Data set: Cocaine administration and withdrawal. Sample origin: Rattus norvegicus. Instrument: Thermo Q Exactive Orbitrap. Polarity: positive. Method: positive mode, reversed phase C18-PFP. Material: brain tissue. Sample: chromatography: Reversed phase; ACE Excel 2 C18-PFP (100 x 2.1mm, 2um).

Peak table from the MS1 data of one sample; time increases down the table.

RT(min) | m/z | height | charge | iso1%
2.74 | 259.7 | 7.4e4 | - | -
2.74 | 994.6 | 7.2e4 | - | -
2.74 | 863.9 | 6.9e4 | - | -
2.74 | 856.0 | 5.7e4 | - | -
2.74 | 232.0 | 5.3e4 | - | -
2.74 | 330.9 | 5.1e4 | - | -
2.74 | 368.9 | 4.9e4 | - | -
2.74 | 723.8 | 4.3e4 | - | -
2.74 | 629.0 | 4.1e4 | - | -
2.74 | 704.4 | 4.0e4 | - | -
2.74 | 233.3 | 3.9e4 | - | -
2.74 | 670.9 | 3.8e4 | - | -
2.74 | 610.5 | 3.8e4 | - | -
2.74 | 900.0 | 3.5e4 | - | -
2.74 | 313.6 | 3.5e4 | - | -
2.74 | 719.8 | 3.0e4 | - | -
2.74 | 350.9 | 9.3e4 | - | -
2.74 | 859.9 | 6.2e4 | - | -
2.74 | 350.1 | 5.1e4 | - | -
2.74 | 352.8 | 4.9e4 | - | -
2.74 | 928.7 | 4.1e4 | - | -
2.74 | 466.5 | 4.0e4 | - | -
2.74 | 855.3 | 3.1e4 | - | -
2.74 | 814.5 | 3.0e4 | - | -
2.75 | 543.3 | 1.2e5 | - | -
2.75 | 692.7 | 1.1e5 | 1 | 36
2.75 | 705.0 | 8.9e4 | 1 | 43
2.75 | 697.3 | 5.3e4 | - | -
2.75 | 948.4 | 5.2e4 | - | -
2.75 | 718.5 | 5.0e4 | 1 | 55
2.75 | 577.0 | 4.6e4 | - | -
2.75 | 661.3 | 4.1e4 | - | -
2.75 | 837.6 | 4.0e4 | - | -
2.75 | 879.7 | 3.9e4 | 1 | 72
2.75 | 803.4 | 3.3e4 | - | -
2.75 | 728.4 | 3.2e4 | - | -
2.75 | 723.0 | 3.2e4 | - | -
2.76 | 648.0 | 9.4e4 | - | -
2.76 | 457.2 | 5.5e4 | - | -
2.76 | 694.4 | 4.1e4 | - | -
2.76 | 148.4 | 3.6e4 | - | -
2.76 | 658.9 | 3.3e4 | - | -
2.76 | 458.4 | 3.2e4 | - | -
2.76 | 679.9 | 3.2e4 | - | -
2.76 | 887.5 | 3.0e4 | - | -
2.76 | 794.4 | 2.9e4 | - | -
2.76 | 554.4 | 7.5e4 | 1 | 54
2.76 | 527.3 | 6.8e4 | - | -
2.76 | 543.9 | 6.8e4 | - | -
2.76 | 184.0 | 5.9e4 | - | -
2.76 | 702.9 | 3.4e4 | - | -
2.76 | 534.3 | 3.4e4 | - | -
2.76 | 708.2 | 3.3e4 | - | -
2.77 | 837.0 | 1.3e5 | - | -
2.77 | 661.9 | 4.7e4 | 1 | 52
2.77 | 518.9 | 4.0e4 | - | -
2.77 | 340.3 | 3.3e4 | - | -
2.77 | 706.9 | 3.2e4 | - | -
2.77 | 553.2 | 3.1e4 | - | -
2.78 | 660.4 | 1.4e5 | - | -
2.78 | 339.2 | 5.1e4 | - | -
2.78 | 518.3 | 5.0e4 | - | -
2.78 | 737.1 | 4.2e4 | - | -
2.78 | 845.6 | 4.2e4 | - | -
2.78 | 457.4 | 4.0e4 | - | -
2.78 | 397.0 | 3.4e4 | - | -
2.78 | 568.0 | 3.1e4 | - | -
2.78 | 349.3 | 3.1e4 | - | -
2.78 | 842.6 | 3.0e4 | - | -
2.78 | 824.1 | 5.0e4 | - | -
2.78 | 531.3 | 3.8e4 | - | -
2.78 | 562.2 | 3.5e4 | - | -
2.79 | 238.1 | 1.2e5 | 1 | 26
2.79 | 824.5 | 6.6e4 | - | -
2.79 | 683.3 | 5.0e4 | 1 | 64
2.79 | 800.6 | 4.1e4 | - | -
2.79 | 627.5 | 4.0e4 | - | -
2.79 | 302.3 | 4.0e4 | - | -
2.79 | 332.2 | 3.7e4 | - | -
2.80 | 323.1 | 7.5e4 | - | -
2.80 | 624.5 | 5.1e4 | - | -
2.80 | 240.2 | 4.8e4 | - | -
2.80 | 334.2 | 3.9e4 | - | -
2.80 | 493.7 | 9.1e4 | - | -
2.80 | 928.2 | 7.8e4 | - | -
2.80 | 743.5 | 7.3e4 | 1 | 36
2.80 | 753.5 | 6.9e4 | - | -
2.80 | 195.0 | 6.0e4 | - | -
2.80 | 621.1 | 4.7e4 | - | -
2.80 | 227.2 | 4.0e4 | - | -
2.80 | 162.1 | 4.0e4 | - | -
2.80 | 435.5 | 3.9e4 | - | -
2.80 | 714.4 | 3.5e4 | - | -
2.80 | 706.4 | 3.4e4 | - | -
2.80 | 92.5 | 3.3e4 | - | -
2.80 | 623.5 | 3.2e4 | - | -
2.81 | 655.2 | 1.4e5 | - | -
2.81 | 149.1 | 1.3e5 | - | -
2.81 | 161.1 | 9.8e4 | - | -
2.81 | 743.0 | 9.4e4 | 1 | 28
